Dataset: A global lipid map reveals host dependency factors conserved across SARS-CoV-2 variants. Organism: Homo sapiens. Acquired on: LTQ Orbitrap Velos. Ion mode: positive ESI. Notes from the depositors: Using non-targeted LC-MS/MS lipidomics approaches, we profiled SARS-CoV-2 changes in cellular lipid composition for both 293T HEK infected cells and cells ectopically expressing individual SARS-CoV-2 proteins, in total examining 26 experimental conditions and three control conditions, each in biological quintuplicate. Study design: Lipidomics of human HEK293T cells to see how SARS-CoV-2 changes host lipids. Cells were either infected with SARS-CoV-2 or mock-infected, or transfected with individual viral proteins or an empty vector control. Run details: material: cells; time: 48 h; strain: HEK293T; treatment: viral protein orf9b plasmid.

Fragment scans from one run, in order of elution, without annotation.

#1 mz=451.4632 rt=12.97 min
<peaks>
mz:155.197 int:46
mz:159.128 int:34
mz:173.071 int:40
mz:237.125 int:100
mz:241.276 int:67
mz:284.292 int:126
mz:292.878 int:42
mz:301.210 int:81
mz:303.098 int:39
mz:315.214 int:51
mz:328.351 int:72
mz:333.402 int:31
mz:338.192 int:146
mz:339.400 int:61
mz:355.379 int:56
mz:358.304 int:70
mz:363.353 int:78
mz:367.377 int:142
mz:368.350 int:50
mz:369.154 int:79
mz:380.423 int:40
mz:381.864 int:111
mz:383.255 int:50
mz:388.820 int:47
mz:391.165 int:176
mz:393.382 int:330
mz:406.413 int:172
mz:407.390 int:38
mz:409.251 int:99
mz:416.356 int:68
mz:419.392 int:104
mz:420.383 int:40
mz:423.433 int:46
mz:433.482 int:1000
mz:434.526 int:109
mz:435.865 int:36
</peaks>

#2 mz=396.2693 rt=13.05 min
<peaks>
mz:95.087 int:154
mz:109.991 int:61
mz:118.060 int:44
mz:125.160 int:98
mz:127.019 int:96
mz:144.125 int:62
mz:150.028 int:55
mz:179.232 int:91
mz:189.116 int:109
mz:198.074 int:48
mz:206.102 int:163
mz:209.178 int:47
mz:214.098 int:115
mz:247.203 int:88
mz:263.150 int:61
mz:272.300 int:116
mz:276.181 int:48
mz:279.274 int:51
mz:284.122 int:73
mz:296.350 int:75
mz:300.253 int:46
mz:304.175 int:49
mz:325.288 int:72
mz:327.347 int:54
mz:329.305 int:196
mz:330.263 int:291
mz:336.196 int:166
mz:338.266 int:68
mz:339.149 int:58
mz:340.356 int:56
mz:354.310 int:82
mz:367.157 int:51
mz:368.401 int:171
mz:378.289 int:1000
mz:379.250 int:325
mz:386.961 int:66
</peaks>

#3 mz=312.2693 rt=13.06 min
<peaks>
mz:311.161 int:8
mz:311.257 int:57
mz:311.294 int:238
mz:312.000 int:8
mz:312.083 int:29
mz:312.178 int:45
mz:312.270 int:676
mz:312.327 int:1000
mz:312.361 int:90
</peaks>

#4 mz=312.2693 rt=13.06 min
<peaks>
mz:79.068 int:17
mz:81.104 int:129
mz:95.983 int:122
mz:97.056 int:76
mz:102.140 int:102
mz:121.064 int:207
mz:129.115 int:143
mz:132.045 int:87
mz:135.171 int:86
mz:166.209 int:30
mz:181.109 int:104
mz:183.182 int:149
mz:186.008 int:41
mz:187.187 int:70
mz:191.242 int:53
mz:200.170 int:46
mz:211.087 int:111
mz:219.162 int:40
mz:227.251 int:57
mz:228.106 int:190
mz:230.155 int:46
mz:237.260 int:165
mz:239.122 int:85
mz:240.232 int:253
mz:256.261 int:70
mz:265.270 int:124
mz:267.279 int:30
mz:270.710 int:28
mz:274.063 int:181
mz:278.798 int:19
mz:294.291 int:1000
mz:295.310 int:249
</peaks>

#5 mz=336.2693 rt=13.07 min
<peaks>
mz:96.039 int:7
mz:102.922 int:5
mz:105.870 int:7
mz:122.947 int:7
mz:126.853 int:6
mz:129.967 int:5
mz:140.965 int:6
mz:167.049 int:6
mz:222.043 int:6
mz:229.097 int:5
mz:231.736 int:8
mz:281.702 int:7
mz:305.256 int:6
mz:336.270 int:1000
</peaks>

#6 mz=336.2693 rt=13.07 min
<peaks>
mz:101.139 int:12
mz:109.041 int:96
mz:121.096 int:32
mz:150.927 int:110
mz:156.174 int:69
mz:200.170 int:105
mz:204.191 int:26
mz:207.206 int:32
mz:209.177 int:55
mz:221.006 int:14
mz:224.086 int:156
mz:225.251 int:103
mz:226.162 int:48
mz:235.224 int:62
mz:237.149 int:20
mz:239.210 int:59
mz:240.246 int:82
mz:247.310 int:52
mz:251.231 int:30
mz:253.167 int:51
mz:254.194 int:158
mz:258.211 int:15
mz:264.282 int:44
mz:265.155 int:27
mz:275.280 int:132
mz:278.252 int:46
mz:279.326 int:317
mz:290.354 int:64
mz:294.275 int:62
mz:301.298 int:590
mz:307.252 int:30
mz:308.273 int:16
mz:309.109 int:48
mz:317.238 int:23
mz:319.318 int:1000
mz:324.148 int:73
</peaks>

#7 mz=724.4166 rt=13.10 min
<peaks>
mz:315.172 int:28
mz:343.201 int:257
mz:419.252 int:1000
mz:421.333 int:10
mz:447.277 int:57
mz:495.291 int:160
mz:497.374 int:56
mz:523.295 int:227
mz:523.991 int:12
mz:525.329 int:89
mz:601.361 int:424
mz:629.426 int:30
mz:706.738 int:36
mz:707.586 int:34
</peaks>

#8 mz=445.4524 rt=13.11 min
<peaks>
mz:145.122 int:70
mz:173.213 int:100
mz:205.224 int:68
mz:206.175 int:67
mz:209.236 int:68
mz:211.248 int:75
mz:220.919 int:88
mz:239.250 int:60
mz:278.326 int:298
mz:283.223 int:61
mz:309.224 int:85
mz:313.328 int:94
mz:328.230 int:54
mz:329.194 int:113
mz:333.398 int:154
mz:335.262 int:71
mz:339.733 int:101
mz:340.703 int:334
mz:345.373 int:174
mz:357.413 int:101
mz:358.388 int:54
mz:360.035 int:56
mz:361.326 int:190
mz:363.255 int:342
mz:364.385 int:80
mz:375.383 int:61
mz:385.410 int:97
mz:387.418 int:71
mz:389.435 int:53
mz:403.210 int:107
mz:409.451 int:130
mz:412.300 int:61
mz:418.320 int:58
mz:427.379 int:1000
mz:429.303 int:324
mz:430.234 int:109
</peaks>

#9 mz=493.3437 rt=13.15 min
<peaks>
mz:181.070 int:120
mz:215.148 int:109
mz:225.154 int:642
mz:269.041 int:109
mz:287.037 int:159
mz:292.230 int:115
mz:295.238 int:157
mz:324.273 int:228
mz:326.393 int:720
mz:337.362 int:129
mz:347.223 int:215
mz:356.415 int:107
mz:359.086 int:108
mz:368.299 int:142
mz:371.392 int:107
mz:375.297 int:141
mz:377.227 int:110
mz:387.470 int:191
mz:395.439 int:150
mz:406.290 int:160
mz:409.280 int:125
mz:410.485 int:134
mz:411.171 int:365
mz:412.067 int:258
mz:422.751 int:135
mz:433.303 int:359
mz:435.403 int:616
mz:437.281 int:151
mz:448.837 int:458
mz:451.507 int:429
mz:457.477 int:205
mz:460.175 int:247
mz:461.355 int:122
mz:465.553 int:296
mz:474.825 int:335
mz:475.544 int:1000
</peaks>

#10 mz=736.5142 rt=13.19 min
<peaks>
mz:184.031 int:1000
mz:273.193 int:33
mz:384.151 int:17
mz:391.824 int:31
mz:414.180 int:23
mz:444.122 int:25
mz:448.527 int:22
mz:456.338 int:17
mz:498.394 int:37
mz:519.752 int:16
mz:536.277 int:16
mz:537.337 int:31
mz:559.392 int:19
mz:561.550 int:16
mz:567.247 int:16
mz:568.454 int:24
mz:569.318 int:69
mz:572.606 int:17
mz:577.931 int:19
mz:589.828 int:18
mz:595.536 int:47
mz:608.493 int:34
mz:613.761 int:17
mz:631.847 int:21
mz:637.170 int:18
mz:650.344 int:36
mz:654.585 int:48
mz:660.662 int:16
mz:677.323 int:30
mz:678.402 int:36
mz:691.538 int:17
mz:692.455 int:20
mz:708.482 int:43
mz:717.652 int:34
mz:718.513 int:74
mz:719.580 int:105
</peaks>

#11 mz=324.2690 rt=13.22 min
<peaks>
mz:68.924 int:73
mz:87.104 int:312
mz:172.174 int:302
mz:185.042 int:271
mz:198.030 int:263
mz:200.239 int:729
mz:222.187 int:363
mz:227.277 int:478
mz:228.236 int:939
mz:234.068 int:129
mz:236.185 int:462
mz:238.983 int:792
mz:242.262 int:1000
mz:264.136 int:492
mz:279.234 int:145
mz:281.250 int:384
mz:282.177 int:328
mz:305.341 int:770
mz:307.379 int:699
mz:315.062 int:410
</peaks>

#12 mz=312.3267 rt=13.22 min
<peaks>
mz:311.164 int:5
mz:311.258 int:29
mz:311.295 int:112
mz:312.001 int:8
mz:312.086 int:28
mz:312.178 int:32
mz:312.271 int:450
mz:312.327 int:1000
mz:312.362 int:69
</peaks>

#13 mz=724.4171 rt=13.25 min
<peaks>
mz:209.100 int:11
mz:315.156 int:30
mz:343.177 int:266
mz:419.224 int:1000
mz:447.245 int:55
mz:495.245 int:144
mz:497.296 int:46
mz:523.289 int:257
mz:525.292 int:58
mz:601.306 int:336
mz:602.456 int:11
mz:603.324 int:10
mz:629.315 int:34
mz:705.584 int:16
mz:706.619 int:34
mz:707.422 int:58
</peaks>

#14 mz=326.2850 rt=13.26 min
<peaks>
mz:114.928 int:6
mz:194.174 int:6
mz:299.778 int:6
mz:324.014 int:9
mz:326.285 int:1000
</peaks>

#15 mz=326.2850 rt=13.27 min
<peaks>
mz:88.077 int:194
mz:109.038 int:20
mz:110.137 int:48
mz:142.115 int:84
mz:144.072 int:68
mz:149.179 int:65
mz:157.158 int:55
mz:163.142 int:147
mz:173.092 int:41
mz:183.072 int:204
mz:201.108 int:34
mz:202.184 int:242
mz:209.123 int:71
mz:211.096 int:29
mz:212.073 int:13
mz:237.175 int:135
mz:239.180 int:46
mz:244.040 int:51
mz:251.090 int:193
mz:254.151 int:81
mz:258.097 int:51
mz:266.260 int:130
mz:267.291 int:200
mz:270.250 int:34
mz:281.241 int:104
mz:284.317 int:70
mz:291.221 int:23
mz:308.265 int:1000
mz:309.126 int:623
mz:312.249 int:49
mz:317.301 int:148
mz:322.180 int:159
</peaks>

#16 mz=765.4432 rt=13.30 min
<peaks>
mz:184.064 int:822
mz:185.052 int:123
mz:186.071 int:149
mz:409.262 int:61
mz:435.446 int:63
mz:440.949 int:115
mz:481.287 int:145
mz:502.426 int:81
mz:509.408 int:107
mz:556.329 int:55
mz:580.263 int:47
mz:581.547 int:46
mz:587.534 int:62
mz:597.316 int:44
mz:598.365 int:167
mz:625.180 int:53
mz:628.445 int:225
mz:640.445 int:89
mz:643.325 int:47
mz:645.651 int:86
mz:648.210 int:106
mz:649.340 int:77
mz:678.221 int:138
mz:680.614 int:56
mz:683.745 int:152
mz:689.526 int:64
mz:691.586 int:111
mz:692.472 int:52
mz:697.639 int:100
mz:705.013 int:74
mz:707.391 int:583
mz:729.807 int:116
mz:731.644 int:145
mz:735.548 int:53
mz:747.347 int:1000
mz:748.481 int:173
</peaks>

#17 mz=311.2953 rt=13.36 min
<peaks>
mz:93.073 int:169
mz:95.029 int:250
mz:96.111 int:53
mz:105.113 int:53
mz:109.115 int:56
mz:111.134 int:309
mz:119.021 int:112
mz:121.042 int:83
mz:126.099 int:167
mz:128.088 int:135
mz:135.086 int:219
mz:137.173 int:127
mz:145.047 int:45
mz:149.167 int:149
mz:159.130 int:83
mz:165.158 int:191
mz:171.212 int:91
mz:177.097 int:160
mz:191.174 int:98
mz:198.192 int:45
mz:223.194 int:201
mz:227.151 int:250
mz:240.283 int:200
mz:252.097 int:48
mz:253.098 int:63
mz:275.346 int:512
mz:276.335 int:268
mz:293.257 int:1000
mz:301.836 int:204
</peaks>

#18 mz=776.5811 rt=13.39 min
<peaks>
mz:184.026 int:1000
mz:325.244 int:14
mz:399.203 int:13
mz:449.351 int:17
mz:460.200 int:22
mz:493.100 int:12
mz:494.149 int:13
mz:504.501 int:14
mz:512.498 int:13
mz:520.587 int:19
mz:558.840 int:32
mz:566.396 int:13
mz:591.656 int:65
mz:600.035 int:20
mz:609.290 int:23
mz:610.445 int:29
mz:652.952 int:30
mz:655.277 int:15
mz:657.542 int:16
mz:671.620 int:17
mz:673.842 int:37
mz:675.005 int:12
mz:678.441 int:15
mz:688.570 int:16
mz:689.568 int:86
mz:694.676 int:36
mz:697.457 int:14
mz:716.484 int:26
mz:717.702 int:41
mz:718.588 int:29
mz:736.363 int:32
mz:740.388 int:16
mz:745.210 int:27
mz:755.520 int:13
mz:758.512 int:453
mz:759.586 int:31
</peaks>

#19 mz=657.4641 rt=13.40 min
<peaks>
mz:255.177 int:83
mz:265.263 int:67
mz:371.139 int:93
mz:384.403 int:114
mz:426.458 int:71
mz:458.420 int:108
mz:472.913 int:94
mz:490.293 int:210
mz:491.453 int:132
mz:495.291 int:62
mz:524.164 int:76
mz:533.454 int:76
mz:536.671 int:70
mz:537.572 int:152
mz:538.620 int:75
mz:539.473 int:93
mz:542.532 int:66
mz:555.510 int:151
mz:556.516 int:82
mz:558.372 int:103
mz:567.900 int:117
mz:569.420 int:198
mz:570.514 int:177
mz:576.484 int:79
mz:596.821 int:105
mz:597.432 int:75
mz:599.459 int:733
mz:607.322 int:182
mz:611.425 int:101
mz:621.507 int:62
mz:625.534 int:72
mz:638.566 int:273
mz:639.579 int:1000
mz:640.543 int:173
mz:648.355 int:131
mz:657.467 int:839
</peaks>

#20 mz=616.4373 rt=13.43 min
<peaks>
mz:96.103 int:413
mz:138.925 int:481
mz:162.016 int:409
mz:173.132 int:1000
mz:209.053 int:426
mz:213.985 int:471
mz:265.213 int:552
mz:299.134 int:440
mz:352.994 int:421
mz:355.309 int:470
mz:522.944 int:496
mz:543.316 int:530
</peaks>

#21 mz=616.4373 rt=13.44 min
<peaks>
mz:132.972 int:30
mz:173.223 int:27
mz:255.212 int:133
mz:271.265 int:41
mz:299.172 int:303
mz:317.228 int:99
mz:350.927 int:37
mz:375.403 int:25
mz:428.421 int:24
mz:436.409 int:25
mz:448.076 int:33
mz:449.372 int:193
mz:475.809 int:28
mz:480.368 int:35
mz:511.371 int:49
mz:518.408 int:27
mz:522.044 int:25
mz:529.559 int:40
mz:531.157 int:60
mz:532.041 int:52
mz:540.540 int:24
mz:553.608 int:132
mz:554.558 int:34
mz:557.458 int:77
mz:558.425 int:121
mz:559.130 int:65
mz:563.491 int:38
mz:564.172 int:33
mz:580.674 int:25
mz:581.452 int:37
mz:584.501 int:45
mz:597.589 int:150
mz:598.725 int:479
mz:599.438 int:1000
mz:607.133 int:49
mz:616.429 int:421
</peaks>

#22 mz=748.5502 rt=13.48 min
<peaks>
mz:184.060 int:1000
mz:307.250 int:14
mz:407.344 int:14
mz:463.141 int:17
mz:476.275 int:384
mz:494.268 int:911
mz:495.095 int:17
mz:504.320 int:307
mz:508.230 int:29
mz:521.165 int:15
mz:522.389 int:605
mz:526.164 int:48
mz:548.469 int:15
mz:562.342 int:19
mz:563.465 int:22
mz:565.363 int:21
mz:579.284 int:21
mz:582.180 int:16
mz:586.418 int:20
mz:590.875 int:24
mz:607.679 int:47
mz:642.446 int:32
mz:643.278 int:25
mz:664.437 int:16
mz:667.339 int:14
mz:680.533 int:29
mz:685.494 int:14
mz:688.028 int:17
mz:689.167 int:16
mz:690.492 int:44
mz:695.503 int:17
mz:715.894 int:21
mz:725.317 int:17
mz:730.458 int:289
mz:731.405 int:17
mz:734.167 int:29
</peaks>

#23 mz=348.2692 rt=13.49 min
<peaks>
mz:108.051 int:31
mz:168.048 int:144
mz:187.030 int:36
mz:192.197 int:172
mz:210.247 int:388
mz:215.254 int:60
mz:216.240 int:227
mz:218.952 int:24
mz:220.186 int:43
mz:222.232 int:294
mz:225.227 int:91
mz:235.163 int:89
mz:236.235 int:109
mz:247.250 int:54
mz:250.201 int:282
mz:251.304 int:164
mz:252.313 int:510
mz:263.139 int:613
mz:265.301 int:288
mz:266.274 int:258
mz:276.237 int:299
mz:278.213 int:537
mz:280.881 int:21
mz:288.288 int:128
mz:290.331 int:267
mz:291.191 int:57
mz:292.312 int:1000
mz:297.363 int:94
mz:306.143 int:881
mz:315.853 int:47
mz:318.289 int:200
mz:330.999 int:835
mz:334.386 int:76
</peaks>

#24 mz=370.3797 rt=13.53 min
<peaks>
mz:111.976 int:884
mz:121.895 int:780
mz:175.069 int:844
mz:181.228 int:737
mz:190.788 int:866
mz:263.017 int:950
mz:366.989 int:1000
</peaks>

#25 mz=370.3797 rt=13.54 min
<peaks>
mz:100.969 int:16
mz:133.119 int:20
mz:179.113 int:25
mz:218.138 int:34
mz:227.126 int:1000
mz:233.254 int:19
mz:238.219 int:19
mz:239.170 int:20
mz:244.263 int:19
mz:254.228 int:30
mz:261.273 int:42
mz:268.191 int:40
mz:272.083 int:18
mz:273.296 int:18
mz:274.137 int:53
mz:287.271 int:33
mz:289.302 int:17
mz:290.711 int:20
mz:302.318 int:21
mz:310.263 int:76
mz:311.340 int:40
mz:312.212 int:39
mz:324.395 int:31
mz:328.317 int:20
mz:329.193 int:72
mz:336.357 int:70
mz:342.342 int:51
mz:352.348 int:626
mz:353.268 int:595
mz:360.108 int:34
</peaks>

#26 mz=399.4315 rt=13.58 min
<peaks>
mz:114.055 int:168
mz:116.914 int:163
mz:199.074 int:262
mz:204.226 int:168
mz:313.335 int:161
mz:338.345 int:190
mz:339.345 int:1000
</peaks>

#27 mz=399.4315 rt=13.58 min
<peaks>
mz:87.073 int:32
mz:129.114 int:54
mz:194.853 int:26
mz:199.047 int:155
mz:215.228 int:63
mz:227.240 int:26
mz:239.214 int:41
mz:251.251 int:38
mz:255.189 int:241
mz:272.140 int:44
mz:273.176 int:101
mz:279.251 int:41
mz:293.206 int:23
mz:299.157 int:1000
mz:302.341 int:26
mz:303.375 int:30
mz:305.243 int:22
mz:311.334 int:55
mz:313.272 int:66
mz:315.239 int:45
mz:317.099 int:42
mz:325.219 int:23
mz:331.132 int:28
mz:333.400 int:211
mz:335.397 int:21
mz:339.385 int:395
mz:340.389 int:114
mz:341.337 int:32
mz:343.245 int:42
mz:353.435 int:41
mz:357.248 int:39
mz:363.432 int:29
mz:364.384 int:41
mz:367.262 int:56
mz:381.291 int:296
mz:382.735 int:66
</peaks>

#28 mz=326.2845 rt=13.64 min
<peaks>
mz:167.994 int:9
mz:326.285 int:1000
</peaks>

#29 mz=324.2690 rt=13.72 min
<peaks>
mz:93.917 int:7
mz:100.005 int:8
mz:129.141 int:7
mz:171.808 int:6
mz:271.777 int:6
mz:273.804 int:7
mz:324.269 int:1000
</peaks>

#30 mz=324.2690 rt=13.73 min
<peaks>
mz:95.108 int:120
mz:99.021 int:40
mz:113.021 int:56
mz:138.981 int:386
mz:148.023 int:363
mz:165.178 int:158
mz:169.213 int:168
mz:176.080 int:232
mz:186.172 int:136
mz:200.225 int:44
mz:205.207 int:483
mz:209.212 int:177
mz:210.223 int:305
mz:212.799 int:110
mz:224.175 int:55
mz:237.964 int:154
mz:242.141 int:73
mz:254.184 int:139
mz:264.279 int:138
mz:266.234 int:138
mz:267.235 int:162
mz:278.297 int:1000
mz:282.177 int:302
mz:307.226 int:564
mz:307.884 int:108
mz:315.218 int:73
mz:317.044 int:342
mz:318.236 int:80
</peaks>

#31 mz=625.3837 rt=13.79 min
<peaks>
mz:126.028 int:689
mz:163.020 int:608
mz:207.131 int:664
mz:294.703 int:668
mz:347.374 int:685
mz:477.689 int:745
mz:504.652 int:696
mz:513.014 int:733
mz:532.698 int:1000
</peaks>

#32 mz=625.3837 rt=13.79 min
<peaks>
mz:191.069 int:13
mz:280.294 int:25
mz:296.247 int:13
mz:313.318 int:12
mz:324.252 int:18
mz:331.248 int:13
mz:337.391 int:28
mz:338.409 int:30
mz:339.404 int:48
mz:341.377 int:13
mz:356.326 int:11
mz:427.406 int:14
mz:458.439 int:37
mz:461.541 int:17
mz:462.440 int:35
mz:464.223 int:1000
mz:464.912 int:36
mz:520.488 int:23
mz:525.473 int:30
mz:536.567 int:11
mz:542.587 int:36
mz:543.433 int:21
mz:553.486 int:11
mz:563.438 int:17
mz:565.142 int:43
mz:566.925 int:35
mz:567.583 int:35
mz:568.267 int:11
mz:572.642 int:12
mz:582.592 int:18
mz:589.393 int:18
mz:592.120 int:17
mz:594.507 int:12
mz:606.575 int:34
mz:607.485 int:60
mz:610.525 int:23
</peaks>

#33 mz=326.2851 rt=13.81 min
<peaks>
mz:325.273 int:104
mz:326.106 int:24
mz:326.193 int:67
mz:326.285 int:1000
mz:326.336 int:66
mz:326.377 int:134
</peaks>

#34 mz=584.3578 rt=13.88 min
<peaks>
mz:164.083 int:59
mz:167.968 int:293
mz:194.172 int:65
mz:212.154 int:216
mz:221.199 int:68
mz:241.144 int:64
mz:270.218 int:61
mz:280.295 int:88
mz:313.149 int:179
mz:371.305 int:87
mz:384.394 int:129
mz:385.349 int:167
mz:391.379 int:102
mz:396.354 int:67
mz:399.376 int:68
mz:417.304 int:199
mz:418.336 int:62
mz:419.992 int:67
mz:422.323 int:109
mz:441.388 int:132
mz:478.263 int:153
mz:492.515 int:70
mz:497.367 int:236
mz:499.327 int:76
mz:518.477 int:91
mz:523.630 int:69
mz:524.629 int:81
mz:538.291 int:201
mz:548.550 int:349
mz:549.410 int:125
mz:552.647 int:132
mz:556.319 int:62
mz:565.591 int:276
mz:566.479 int:1000
mz:567.480 int:944
mz:568.562 int:63
</peaks>

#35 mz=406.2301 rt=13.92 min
<peaks>
mz:223.113 int:23
mz:301.160 int:143
mz:313.159 int:46
mz:327.175 int:16
mz:328.181 int:16
mz:391.206 int:1000
mz:391.245 int:15
mz:391.298 int:11
mz:406.227 int:43
</peaks>

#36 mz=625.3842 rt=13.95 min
<peaks>
mz:91.054 int:475
mz:94.880 int:411
mz:97.020 int:481
mz:121.914 int:410
mz:133.101 int:512
mz:207.054 int:426
mz:227.193 int:487
mz:258.156 int:499
mz:323.939 int:470
mz:339.290 int:1000
mz:340.794 int:463
mz:375.033 int:476
mz:375.811 int:518
mz:424.061 int:531
</peaks>

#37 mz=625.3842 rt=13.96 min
<peaks>
mz:171.160 int:16
mz:225.019 int:13
mz:267.235 int:11
mz:279.242 int:15
mz:337.304 int:39
mz:338.373 int:29
mz:339.271 int:279
mz:340.314 int:151
mz:341.353 int:47
mz:342.337 int:11
mz:369.726 int:11
mz:393.314 int:15
mz:394.373 int:11
mz:412.297 int:10
mz:439.396 int:11
mz:445.711 int:19
mz:456.302 int:10
mz:458.324 int:28
mz:461.924 int:25
mz:462.707 int:20
mz:464.196 int:1000
mz:464.854 int:11
mz:481.323 int:14
mz:537.338 int:21
mz:538.613 int:18
mz:542.554 int:48
mz:543.379 int:37
mz:564.106 int:14
mz:565.597 int:16
mz:567.479 int:37
mz:573.632 int:15
mz:593.460 int:25
mz:606.590 int:32
mz:607.458 int:130
mz:608.431 int:18
</peaks>

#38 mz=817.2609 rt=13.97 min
<peaks>
mz:184.075 int:80
mz:282.977 int:68
mz:433.176 int:455
mz:487.145 int:59
mz:505.272 int:179
mz:507.265 int:52
mz:514.201 int:48
mz:535.474 int:89
mz:547.349 int:54
mz:557.514 int:73
mz:575.430 int:66
mz:597.550 int:49
mz:623.516 int:72
mz:671.505 int:48
mz:693.452 int:48
mz:697.545 int:50
mz:711.417 int:69
mz:732.402 int:65
mz:734.480 int:140
mz:735.264 int:49
mz:741.790 int:59
mz:748.689 int:141
mz:751.001 int:58
mz:756.681 int:76
mz:757.477 int:86
mz:758.515 int:120
mz:759.613 int:79
mz:767.143 int:79
mz:773.406 int:49
mz:781.474 int:56
mz:782.522 int:66
mz:784.334 int:48
mz:786.935 int:95
mz:798.663 int:302
mz:799.610 int:1000
mz:800.656 int:230
</peaks>

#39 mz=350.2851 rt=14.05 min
<peaks>
mz:115.094 int:5
mz:133.105 int:7
mz:143.089 int:22
mz:171.120 int:133
mz:172.219 int:7
mz:218.157 int:9
mz:224.978 int:6
mz:253.771 int:6
mz:286.009 int:6
mz:350.285 int:1000
</peaks>

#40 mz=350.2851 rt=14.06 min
<peaks>
mz:142.995 int:25
mz:144.132 int:39
mz:147.072 int:16
mz:150.120 int:10
mz:171.171 int:1000
mz:173.140 int:21
mz:188.151 int:18
mz:196.085 int:26
mz:200.167 int:15
mz:215.118 int:20
mz:218.125 int:479
mz:222.133 int:33
mz:224.175 int:23
mz:234.150 int:12
mz:238.148 int:19
mz:248.052 int:32
mz:251.301 int:52
mz:264.263 int:89
mz:266.223 int:104
mz:273.003 int:18
mz:279.323 int:17
mz:290.254 int:30
mz:292.189 int:19
mz:294.273 int:59
mz:305.102 int:14
mz:306.078 int:20
mz:308.293 int:62
mz:315.383 int:41
mz:322.253 int:22
mz:332.233 int:122
mz:333.312 int:84
</peaks>
